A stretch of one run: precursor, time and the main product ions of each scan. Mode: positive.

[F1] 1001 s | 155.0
# Dominant, > 20 %
113.9; 137.0; 109.0
# Intermediate, 5–20 %
110.8; 94.9; 126.9; 112.9; 99.0
# Minor, ≤ 5 %
133.9; 96.9; 80.9; 118.9; 92.9

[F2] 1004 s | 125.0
# Dominant, > 20 %
106.9; 96.8
# Intermediate, 5–20 %
125.0; 82.8; 80.9
# Minor, ≤ 5 %
68.9; 78.9

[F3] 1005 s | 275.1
# Dominant, > 20 %
257.1; 239.1; 229.1; 147.0; 173.1
# Intermediate, 5–20 %
158.9; 247.2; 145.0; 133.0; 161.1; 148.9; 105.0; 130.9; 118.9; 197.1; 233.0; 175.1; 183.0; 169.1; 201.1; 171.2; 215.1

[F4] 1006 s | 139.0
# Dominant, > 20 %
120.8; 96.9; 97.8; 110.7
# Intermediate, 5–20 %
94.8; 138.9; 92.9; 80.9
# Minor, ≤ 5 %
78.9; 68.8; 82.9

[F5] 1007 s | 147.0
# Dominant, > 20 %
105.7; 118.9; 105.0; 146.8
# Intermediate, 5–20 %
129.0; 90.9; 126.1
# Minor, ≤ 5 %
100.9; 107.0

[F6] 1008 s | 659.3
# Dominant, > 20 %
567.2; 641.2; 541.3
# Intermediate, 5–20 %
317.1; 549.3
# Minor, ≤ 5 %
449.2; 523.4; 623.2; 427.2; 225.0; 571.0

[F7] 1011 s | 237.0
# Dominant, > 20 %
219.0; 196.0; 122.8; 179.0; 177.0; 191.0
# Intermediate, 5–20 %
201.2; 195.1; 181.0; 134.9; 208.8; 164.9; 108.9; 173.1; 158.8; 162.9; 153.1; 193.0
# Minor, ≤ 5 %
136.8; 142.8; 149.0; 167.0

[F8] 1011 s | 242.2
# Dominant, > 20 %
186.0; 142.0; 184.2
# Intermediate, 5–20 %
242.3; 99.9; 130.0
# Minor, ≤ 5 %
224.0

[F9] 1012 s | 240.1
# Dominant, > 20 %
109.0; 183.2; 94.9; 240.2; 198.9; 182.6; 222.1; 122.9
# Intermediate, 5–20 %
83.0; 80.9; 198.1; 165.1; 184.1; 179.9; 114.1; 114.9; 84.6; 196.0; 212.1; 193.9; 152.3
# Minor, ≤ 5 %
180.9

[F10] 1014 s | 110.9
# Dominant, > 20 %
90.4; 89.8; 110.9; 92.9; 82.9; 68.9; 99.0
# Minor, ≤ 5 %
66.9; 54.8

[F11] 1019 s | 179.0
# Dominant, > 20 %
136.9; 161.0; 137.7; 151.0; 121.0
# Intermediate, 5–20 %
122.9; 133.0; 108.9; 119.0; 94.8; 135.0
# Minor, ≤ 5 %
179.0; 107.0; 149.0

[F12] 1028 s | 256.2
# Dominant, > 20 %
238.1; 87.8; 101.9; 256.3; 116.0; 200.2; 172.0; 214.1; 239.1; 94.8; 186.1; 108.9
# Intermediate, 5–20 %
214.9; 158.1; 183.1; 129.9; 137.0; 93.1; 144.0; 228.2; 196.1; 213.5

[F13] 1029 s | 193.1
# Dominant, > 20 %
175.1; 151.0; 147.0; 135.0
# Intermediate, 5–20 %
165.0; 132.9; 108.9; 149.0; 137.0; 151.9; 122.9; 192.9; 106.9; 121.0
# Minor, ≤ 5 %
105.0; 94.9; 179.1; 119.1; 161.1

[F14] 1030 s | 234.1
# Dominant, > 20 %
217.1; 219.1; 234.1; 193.0; 216.4
# Intermediate, 5–20 %
191.0; 156.0; 202.0; 90.8; 105.9; 114.9; 142.9; 130.0; 218.1
# Minor, ≤ 5 %
213.6; 178.0; 129.1; 206.1; 192.0; 130.9; 215.2; 220.1

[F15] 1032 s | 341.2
# Dominant, > 20 %
323.3; 280.1; 225.1
# Intermediate, 5–20 %
283.1; 253.1; 295.1; 226.9; 257.2; 305.2; 326.2; 281.1; 267.1; 265.2; 136.8; 277.1; 322.1; 213.1; 209.0; 325.2; 291.1; 189.1; 303.7

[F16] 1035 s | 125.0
# Dominant, > 20 %
106.9; 96.8
# Intermediate, 5–20 %
125.0; 82.8; 81.0; 68.7
# Minor, ≤ 5 %
78.8

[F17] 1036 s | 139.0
# Dominant, > 20 %
120.9; 96.8; 97.9; 110.9
# Intermediate, 5–20 %
139.0; 94.9; 92.8
# Minor, ≤ 5 %
79.0; 80.9; 82.8; 68.8

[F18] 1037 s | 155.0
# Dominant, > 20 %
113.8; 136.9; 108.9
# Intermediate, 5–20 %
111.0; 113.0; 94.9
# Minor, ≤ 5 %
96.8; 126.8; 119.1; 92.9; 99.0

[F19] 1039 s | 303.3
# Dominant, > 20 %
242.2; 241.2
# Intermediate, 5–20 %
240.1
# Minor, ≤ 5 %
285.2

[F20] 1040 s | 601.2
# Dominant, > 20 %
583.1; 531.4; 569.4; 540.4; 369.3; 252.9; 249.1; 527.5
# Intermediate, 5–20 %
539.3; 431.2; 311.1; 428.4; 565.3; 481.4; 385.3; 592.4; 513.2; 555.5; 573.4; 467.2; 479.0; 567.4

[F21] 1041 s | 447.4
# Dominant, > 20 %
334.2; 390.0; 141.9; 429.2; 229.1; 326.2; 439.1; 340.3; 185.0
# Intermediate, 5–20 %
227.0; 411.1; 389.4; 334.9; 447.3; 415.0; 404.4; 438.2; 277.7; 401.1; 403.3; 423.3; 416.4

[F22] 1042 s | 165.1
# Dominant, > 20 %
147.0; 122.9; 136.9; 107.0; 108.9; 121.0
# Intermediate, 5–20 %
119.0; 94.8; 165.0; 123.9; 104.9
# Minor, ≤ 5 %
81.0; 93.0; 78.9; 144.5

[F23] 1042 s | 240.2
# Dominant, > 20 %
108.9; 183.0; 94.9; 240.2; 80.9
# Intermediate, 5–20 %
122.9; 82.8; 165.0; 84.9; 212.2; 96.9
# Minor, ≤ 5 %
70.9; 98.9; 153.8; 78.9

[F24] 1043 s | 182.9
# Dominant, > 20 %
164.9; 123.0; 141.8
# Intermediate, 5–20 %
136.9; 141.0; 108.9; 138.9; 112.9; 155.0; 124.9; 118.8
# Minor, ≤ 5 %
154.3; 94.8; 182.8; 161.4; 146.8; 107.0

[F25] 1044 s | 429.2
# Dominant, > 20 %
411.3; 385.3; 393.4; 341.0
# Intermediate, 5–20 %
243.0; 271.2; 383.1; 257.2; 281.3; 327.2
# Minor, ≤ 5 %
221.3; 185.1; 359.5; 369.4; 373.1; 165.1; 331.2; 231.1; 313.2; 235.3; 353.2; 337.4

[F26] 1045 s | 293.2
# Dominant, > 20 %
275.1; 235.0; 233.1
# Intermediate, 5–20 %
265.1; 251.3; 257.2; 179.1; 193.0; 163.2; 215.2; 165.0; 205.1; 122.9; 176.9; 209.2; 247.2; 249.0; 223.0; 283.7; 95.0; 135.2; 151.2

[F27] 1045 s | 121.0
# Dominant, > 20 %
92.8; 104.9; 121.0
# Intermediate, 5–20 %
78.7

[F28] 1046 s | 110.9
# Dominant, > 20 %
90.1; 92.8; 110.9; 68.9; 82.9
# Intermediate, 5–20 %
99.3; 90.9
# Minor, ≤ 5 %
98.4; 54.9

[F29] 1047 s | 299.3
# Dominant, > 20 %
281.1; 238.1; 268.3
# Intermediate, 5–20 %
254.2; 271.1; 99.0; 257.2; 253.1; 263.1; 282.3; 240.3; 179.2; 137.2; 151.0; 123.0; 241.1; 202.8; 225.2; 198.9; 211.1; 155.1; 256.2

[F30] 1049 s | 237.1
# Dominant, > 20 %
219.0; 179.0; 196.0
# Intermediate, 5–20 %
195.1; 209.0; 177.1; 122.9; 191.1; 173.1; 181.0; 106.9; 201.0
# Minor, ≤ 5 %
149.0; 113.0; 121.0; 163.1; 135.0; 159.1; 125.0; 109.0; 193.2; 137.1

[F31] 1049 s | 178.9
# Dominant, > 20 %
136.9; 161.0
# Intermediate, 5–20 %
137.9; 151.1; 120.9; 132.9; 119.0; 122.9; 109.0
# Minor, ≤ 5 %
135.0; 94.9; 179.0; 106.9

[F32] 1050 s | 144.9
# Dominant, > 20 %
103.8
# Intermediate, 5–20 %
144.9; 117.0; 126.9
# Minor, ≤ 5 %
124.3; 91.1; 102.6

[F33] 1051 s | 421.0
# Dominant, > 20 %
403.3; 402.6; 249.1; 333.2; 303.3; 267.1; 385.3; 375.1; 295.0; 361.2; 357.1
# Intermediate, 5–20 %
289.2; 307.1; 279.2; 155.1; 391.3; 379.1; 273.2; 293.4; 359.2; 393.0; 377.2

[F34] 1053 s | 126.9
# Dominant, > 20 %
108.8; 98.9
# Intermediate, 5–20 %
84.9; 82.9; 80.9; 56.9
# Minor, ≤ 5 %
70.9

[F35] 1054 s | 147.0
# Dominant, > 20 %
119.0; 105.0; 105.7
# Intermediate, 5–20 %
147.0; 90.9
# Minor, ≤ 5 %
129.0; 126.1; 132.0; 68.9; 116.8

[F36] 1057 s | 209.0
# Dominant, > 20 %
191.1; 153.0; 167.0; 162.9; 149.0; 181.0
# Intermediate, 5–20 %
167.9; 151.0; 125.0; 135.0; 173.1; 123.0; 109.0; 133.0; 209.1
# Minor, ≤ 5 %
121.0; 106.9; 95.0; 112.9; 177.1; 96.9; 92.9

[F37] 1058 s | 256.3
# Dominant, > 20 %
238.1; 87.9; 101.9; 256.3; 116.0; 214.1; 137.0
# Intermediate, 5–20 %
130.0; 144.1; 172.0; 200.2; 186.0; 239.0; 158.1; 209.9; 198.1; 220.0; 94.9; 215.0; 73.6; 108.8
# Minor, ≤ 5 %
128.0

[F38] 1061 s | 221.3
# Dominant, > 20 %
203.1; 161.0; 175.1; 163.0; 178.9
# Intermediate, 5–20 %
177.0; 193.1; 155.0; 164.9; 185.1; 146.9; 133.0; 179.8; 110.8
# Minor, ≤ 5 %
123.0; 205.1; 159.1; 206.1; 151.0; 134.9; 120.8; 124.9

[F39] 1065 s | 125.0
# Dominant, > 20 %
106.9; 96.9
# Intermediate, 5–20 %
124.9; 82.8; 81.0; 68.8
# Minor, ≤ 5 %
78.7

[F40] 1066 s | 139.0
# Dominant, > 20 %
120.9; 96.9; 110.9; 138.9; 97.8
# Intermediate, 5–20 %
94.9; 93.0
# Minor, ≤ 5 %
80.9; 118.1; 82.9; 78.8

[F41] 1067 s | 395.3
# Dominant, > 20 %
377.2; 255.2; 213.1; 335.2; 297.3; 187.1; 158.9; 241.2; 173.1; 283.3; 337.2
# Intermediate, 5–20 %
201.2; 247.1; 307.1; 145.0; 300.7; 359.1; 253.2; 329.4; 269.2; 133.1; 215.1

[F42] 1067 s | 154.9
# Dominant, > 20 %
113.8; 137.0; 109.0
# Intermediate, 5–20 %
94.8; 110.9; 98.9; 112.9; 96.9
# Minor, ≤ 5 %
126.8; 85.0; 119.0; 154.9

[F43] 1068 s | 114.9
# Dominant, > 20 %
96.8; 94.1
# Intermediate, 5–20 %
68.9; 72.9; 56.8; 86.9
# Minor, ≤ 5 %
54.9; 114.9

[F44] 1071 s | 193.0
# Dominant, > 20 %
174.9; 151.0; 147.0; 165.0; 134.8
# Intermediate, 5–20 %
133.0; 137.1; 108.9; 151.9; 95.0; 123.0; 120.9; 119.0; 149.0
# Minor, ≤ 5 %
107.0; 193.0; 82.7; 112.9; 156.9; 138.9

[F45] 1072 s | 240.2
# Dominant, > 20 %
240.1; 183.0; 94.9; 108.9; 222.1
# Intermediate, 5–20 %
123.0; 82.9; 212.1; 182.3; 80.9; 84.9; 165.0; 198.9; 194.1; 180.1; 97.0; 219.0
# Minor, ≤ 5 %
211.0; 204.1; 154.0; 195.2; 156.0

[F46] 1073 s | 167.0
# Dominant, > 20 %
149.0; 139.0; 106.9; 120.9; 124.9; 122.9; 109.0
# Intermediate, 5–20 %
110.9; 125.8; 95.0
# Minor, ≤ 5 %
92.9; 96.9; 131.0; 146.6; 167.1; 135.2

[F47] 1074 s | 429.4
# Dominant, > 20 %
411.3; 385.4; 393.4
# Intermediate, 5–20 %
341.1; 313.2; 369.3; 299.1
# Minor, ≤ 5 %
383.5; 333.3; 189.0; 253.1; 193.0; 295.3; 257.2; 414.2; 329.3; 241.0; 173.2; 317.3; 225.2; 177.0; 239.1

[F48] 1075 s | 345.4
# Dominant, > 20 %
284.1
# Intermediate, 5–20 %
226.2; 327.2
# Minor, ≤ 5 %
299.0; 285.2

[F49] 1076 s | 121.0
# Dominant, > 20 %
92.9; 121.0; 104.9
# Intermediate, 5–20 %
78.8

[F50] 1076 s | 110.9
# Dominant, > 20 %
90.1; 68.9; 82.9; 92.8; 110.9
# Intermediate, 5–20 %
99.1
# Minor, ≤ 5 %
54.8; 90.8

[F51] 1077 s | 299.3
# Dominant, > 20 %
98.9; 254.2; 281.1; 268.2; 238.1; 256.0
# Intermediate, 5–20 %
100.0; 253.2; 282.2; 116.9; 241.2; 210.9; 255.2; 240.4; 263.1; 225.0; 192.9; 270.9; 197.1; 237.1; 257.2; 214.2

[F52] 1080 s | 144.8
# Dominant, > 20 %
103.8; 145.0
# Intermediate, 5–20 %
116.9
# Minor, ≤ 5 %
130.0; 128.8; 102.8; 126.8; 124.4

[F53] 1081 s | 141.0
# Dominant, > 20 %
122.9
# Intermediate, 5–20 %
99.0; 94.9; 112.9; 96.8
# Minor, ≤ 5 %
84.9; 80.8; 82.8; 108.8

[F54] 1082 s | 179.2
# Dominant, > 20 %
136.9; 160.9; 150.9; 120.9
# Intermediate, 5–20 %
137.8; 123.0; 119.0; 132.9; 109.0
# Minor, ≤ 5 %
106.9; 179.0; 94.9; 134.9

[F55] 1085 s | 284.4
# Dominant, > 20 %
266.2; 238.1; 102.0; 284.3; 87.9; 200.1
# Intermediate, 5–20 %
225.1; 107.0; 214.2; 242.3; 172.1; 203.2; 115.9; 225.9; 267.2; 228.2; 241.0; 239.1; 224.2; 223.1; 109.0; 260.6

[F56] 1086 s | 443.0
# Dominant, > 20 %
425.2; 424.3; 407.3; 383.4; 367.0; 240.1; 382.4; 311.2; 357.2; 237.0; 308.5; 397.1; 353.4; 323.2; 251.0; 177.0; 253.3; 325.1; 329.2; 197.2; 406.3; 175.2

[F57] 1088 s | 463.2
# Dominant, > 20 %
445.4; 427.5
# Intermediate, 5–20 %
403.4; 417.4; 177.0; 422.2; 405.2; 287.1; 399.4
# Minor, ≤ 5 %
431.0; 357.2; 409.4; 319.2; 401.2; 426.9; 435.2; 385.2; 375.2; 363.3; 217.2

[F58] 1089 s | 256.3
# Dominant, > 20 %
238.1; 101.9; 87.8; 116.0; 186.1
# Intermediate, 5–20 %
256.3; 130.0; 214.0; 247.7; 144.0; 136.9; 214.9; 121.0; 100.0; 153.4; 200.0; 244.3; 172.2; 110.7; 107.0; 210.1
# Minor, ≤ 5 %
246.6

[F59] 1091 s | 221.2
# Dominant, > 20 %
203.1; 193.2; 163.0; 175.0
# Intermediate, 5–20 %
161.0; 179.0; 165.0; 185.0; 179.9; 147.1; 177.0; 109.0; 132.9; 122.9; 125.0
# Minor, ≤ 5 %
136.9; 121.0; 177.9; 134.9; 201.1; 151.0; 221.2

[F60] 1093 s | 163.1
# Dominant, > 20 %
144.9; 104.8; 120.9; 135.0; 107.0
# Intermediate, 5–20 %
163.0; 121.8; 92.9; 118.9
# Minor, ≤ 5 %
80.8; 95.1; 56.9; 82.9; 153.6; 117.1; 89.0; 68.9; 145.9

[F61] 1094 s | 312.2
# Dominant, > 20 %
294.3; 271.0; 253.6; 276.4; 256.2
# Intermediate, 5–20 %
281.8; 254.3; 252.1; 292.1; 302.8; 293.5; 266.0; 269.1; 312.3; 251.1; 278.1; 240.1; 291.2; 238.1; 257.7; 172.9; 280.1

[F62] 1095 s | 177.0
# Dominant, > 20 %
158.9; 149.0; 135.0
# Intermediate, 5–20 %
120.9; 119.0; 107.0
# Minor, ≤ 5 %
130.9; 177.0; 133.0; 94.9

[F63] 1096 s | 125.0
# Dominant, > 20 %
106.8; 96.9; 124.9
# Intermediate, 5–20 %
82.9; 68.9
# Minor, ≤ 5 %
80.9; 79.0

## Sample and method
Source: Hypericum perforatum
Instrument: LTQ
Study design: Chromatography fractions from botanical extracts with demonstrated antioxidant activity in a DPPH assay were analysed by LC-MS/MS for molecular networking and dereplication in an undergraduate course. The runs cover several medicinal plant species.
Preparation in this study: Botanical extracts fractionated by chromatography, selected by DPPH antioxidant assay; LC-MS/MS on an LTQ instrument.
Method: LTQ LC-MS/MS
Material: aerial parts
Project: Incorporating LC-MS/MS Analysis and the Dereplication of Natural Product Samples into an Upper-Division Undergraduate Laboratory Course
